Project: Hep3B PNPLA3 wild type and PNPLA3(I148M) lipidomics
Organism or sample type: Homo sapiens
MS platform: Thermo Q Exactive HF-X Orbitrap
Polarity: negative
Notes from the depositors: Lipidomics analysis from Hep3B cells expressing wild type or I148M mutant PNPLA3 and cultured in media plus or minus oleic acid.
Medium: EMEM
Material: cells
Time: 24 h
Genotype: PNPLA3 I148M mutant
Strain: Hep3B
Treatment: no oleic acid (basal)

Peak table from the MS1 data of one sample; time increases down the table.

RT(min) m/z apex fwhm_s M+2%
16.30 936.6717 1.1e5 22 -
16.30 941.6381 5.2e4 19 -
16.30 874.6646 4.4e4 11 -
16.30 743.6332 3.7e4 34 -
16.33 797.6553 2.6e5 14 -
16.33 772.6074 2.2e5 5 -
16.33 868.6887 1.5e5 6 -
16.33 1061.6376 1.2e5 15 24
16.33 642.5601 1.0e5 8 -
16.33 830.6732 7.3e4 5 -
16.33 971.6556 6.5e4 6 -
16.33 606.5833 5.3e4 8 -
16.33 640.5897 5.3e4 7 -
16.33 708.5770 4.7e4 6 -
16.33 1130.6287 4.5e4 19 -
16.33 838.6331 4.1e4 14 -
16.33 670.5820 3.8e4 5 -
16.33 243.9466 3.5e4 24 -
16.34 704.6205 2.9e5 6 13
16.34 993.6505 2.3e5 17 30
16.34 1123.6077 4.7e4 13 -
16.36 711.6331 6.7e4 5 -
16.37 894.6208 1.8e5 12 23
16.37 987.6334 8.1e4 15 -
16.37 866.5900 7.4e4 10 -
16.37 710.6292 6.6e4 5 -
16.37 1129.6242 6.2e4 12 -
16.37 214.4002 6.0e4 19 -
16.37 1055.6201 4.9e4 19 -
16.37 634.5781 4.1e4 7 -
16.39 1034.7368 2.7e5 8 25
16.39 847.6492 5.8e4 13 -
16.39 666.6043 5.7e4 7 -
16.39 734.5927 4.8e4 8 -
16.39 1102.7230 3.7e4 8 -
16.39 1197.6124 3.7e4 20 -
16.40 988.7313 4.5e4 8 -
16.42 1051.8270 1.1e5 8 33
16.42 920.6369 5.9e4 15 -
16.43 983.8400 1.4e5 8 22
16.43 1221.8205 8.6e4 7 -
16.43 541.4828 3.6e4 41 -
16.45 850.6336 7.1e4 9 -
16.45 1175.8155 5.6e4 3 -
16.45 1197.7841 4.8e4 6 -
16.46 1134.7862 2.2e5 6 34
16.46 1316.7674 1.6e5 5 35
16.46 1170.7650 1.2e5 6 66
16.46 1384.7537 6.8e4 5 46
16.46 812.6197 5.9e4 11 -
16.46 629.4431 5.2e4 100 -
16.46 1264.7510 4.9e4 5 -
16.46 1332.7359 4.0e4 5 -
16.46 1310.7504 3.7e4 5 -
16.46 1452.7390 3.6e4 5 -
16.48 830.6070 1.8e5 6 -
16.49 760.6084 2.8e5 5 -
16.50 873.6977 5.5e4 19 -
16.50 682.5932 3.6e4 7 -
16.52 910.6597 2.8e5 9 31
16.52 796.6683 9.4e4 7 -
16.52 939.6800 4.1e4 19 -
16.54 874.7000 2.9e5 6 14
16.54 668.5766 1.7e5 5 31
16.54 632.5986 1.1e5 5 -
16.54 792.5817 5.6e4 6 -
16.54 685.5429 5.0e4 5 -
16.54 248.8887 3.7e4 27 -
16.55 898.6992 1.0e5 6 -
16.55 695.5959 9.7e4 6 -
16.55 753.5314 4.3e4 5 -
16.55 942.6865 4.0e4 5 -
16.58 1165.7664 6.4e4 15 37
16.58 1291.8608 3.5e4 7 -
16.60 708.6151 4.9e4 5 -
16.61 730.5769 7.7e4 7 -
16.61 776.6032 6.2e4 5 -
16.61 248.9451 3.9e4 15 -
16.63 824.6181 2.3e5 6 21
16.64 756.5917 2.9e5 7 14
16.66 314.1122 4.8e4 58 -
16.67 624.5936 1.5e5 5 -
16.67 666.6043 1.5e5 5 -
16.67 734.5933 1.0e5 6 -
16.67 835.6802 3.8e4 20 -
16.67 895.6651 3.6e4 18 -
16.69 848.6170 2.8e5 5 -
16.69 796.6296 2.0e5 5 -
16.69 728.6412 1.8e5 5 -
16.69 1397.8864 4.8e4 5 -
16.69 302.8314 4.4e4 8 -
16.69 315.2539 4.3e4 9 -
16.69 227.9815 3.5e4 32 -
16.70 744.6134 3.0e5 6 -
16.70 786.6017 1.2e5 9 -
16.70 1086.7281 1.1e5 6 -
16.70 778.6576 7.7e4 4 -
16.70 830.5924 7.5e4 36 -
16.70 692.2799 5.5e4 5 -
16.70 718.6147 4.9e4 6 -
16.70 400.9091 4.8e4 11 -
16.70 372.9016 4.8e4 36 -
16.70 212.9645 4.7e4 40 -
16.70 1330.2126 4.5e4 5 -
16.70 757.6462 4.2e4 20 -
16.70 402.9846 4.1e4 20 -
16.72 972.7379 9.4e4 5 -
16.72 654.6047 7.9e4 5 -
16.72 688.9573 5.3e4 6 -
16.72 245.9833 4.6e4 15 -
16.72 362.8754 3.8e4 10 -
16.73 722.5912 9.3e4 6 -
16.73 897.6417 7.9e4 9 -
16.73 1049.6374 5.4e4 15 -
16.73 332.9215 4.8e4 10 -
16.73 815.5629 3.7e4 29 -
16.73 296.8930 3.6e4 16 -
16.75 913.6635 3.1e5 15 -
16.75 785.6527 1.3e5 16 -
16.75 975.6335 4.2e4 17 -
16.75 242.4975 3.6e4 4 -
16.76 836.6170 3.0e5 5 25
16.76 1059.8897 1.1e5 6 -
16.76 1125.8487 1.1e5 6 -
16.76 991.9023 9.8e4 7 54
16.76 1001.8439 6.6e4 5 63
16.76 874.5951 5.4e4 5 -
16.76 732.5923 5.1e4 6 -
16.76 868.6888 5.0e4 4 -
16.78 940.6710 2.4e5 5 -
16.78 826.6776 2.2e5 6 20
16.78 981.6506 1.1e5 16 -
16.78 862.6563 8.9e4 5 49
16.78 858.6258 6.2e4 22 -
16.78 387.1025 3.7e4 15 -
16.78 1117.6259 3.6e4 18 -
16.79 896.6353 8.7e4 17 -
16.81 914.6668 1.7e5 16 -
16.82 758.6075 1.3e5 8 -
16.82 848.6855 1.2e5 15 -
16.82 1182.8080 6.2e4 6 -
16.82 786.6596 6.1e4 17 -
16.82 723.5942 5.8e4 9 -
16.84 950.6917 5.6e4 7 -
16.85 900.6539 4.9e4 10 -
16.85 699.4953 4.2e4 16 -
16.87 640.5810 4.5e4 5 -
16.87 752.6416 3.5e4 4 -
16.88 226.9109 4.0e4 12 -
16.90 718.6363 2.8e5 6 17
16.90 809.6399 9.5e4 7 -
16.90 850.6337 5.7e4 6 -
16.90 472.0820 3.6e4 13 -
16.91 786.6258 2.3e5 6 19
16.91 741.6520 9.2e4 6 -
16.93 248.9725 1.6e5 9 -
16.93 764.6075 4.4e4 9 -
16.93 796.6305 4.3e4 9 -
16.93 698.6309 3.9e4 9 -
16.93 812.6193 3.6e4 4 -
16.94 762.6003 1.8e5 15 -
16.94 1057.7477 1.2e5 10 28
16.96 1083.7633 9.6e4 11 -
16.96 824.6192 7.8e4 8 -
16.96 348.9540 5.5e4 30 -
16.98 782.6108 5.4e4 28 -
16.99 748.6078 2.9e5 6 13
16.99 680.6199 2.3e5 6 -
16.99 520.9101 1.3e5 46 -
16.99 1194.8100 1.2e5 8 29
16.99 706.6362 5.3e4 5 -
16.99 795.5887 4.3e4 21 -
16.99 721.5866 3.5e4 19 -
17.01 588.8979 6.4e4 20 -
17.01 1141.8434 5.1e4 18 -
17.01 774.6247 4.5e4 5 -
17.02 300.0964 1.3e5 108 -
17.02 368.9615 7.5e4 45 -
17.02 897.6835 3.8e4 18 -
17.04 840.6216 4.8e4 36 -
17.04 385.9387 4.4e4 44 -
17.05 496.4818 9.1e4 115 -
17.05 942.6213 6.2e4 5 -
17.07 847.6618 3.2e5 4 36
17.07 873.6776 3.2e5 5 19
17.07 992.6634 2.0e5 6 -
17.07 747.6161 1.7e5 75 -
17.07 970.6659 1.6e5 5 -
17.07 812.5846 5.6e4 11 -
17.07 920.6759 5.4e4 14 -
17.07 656.8849 4.0e4 16 -
17.07 248.8871 3.7e4 23 -
17.08 1060.6493 9.3e4 5 -
17.08 230.9313 7.9e4 37 -
17.08 312.1720 4.9e4 17 -
17.08 940.6466 4.7e4 4 -
17.08 217.1119 4.6e4 7 -
17.08 630.4456 3.7e4 13 -
17.10 766.6173 2.0e5 5 -
17.10 698.6307 1.2e5 5 -
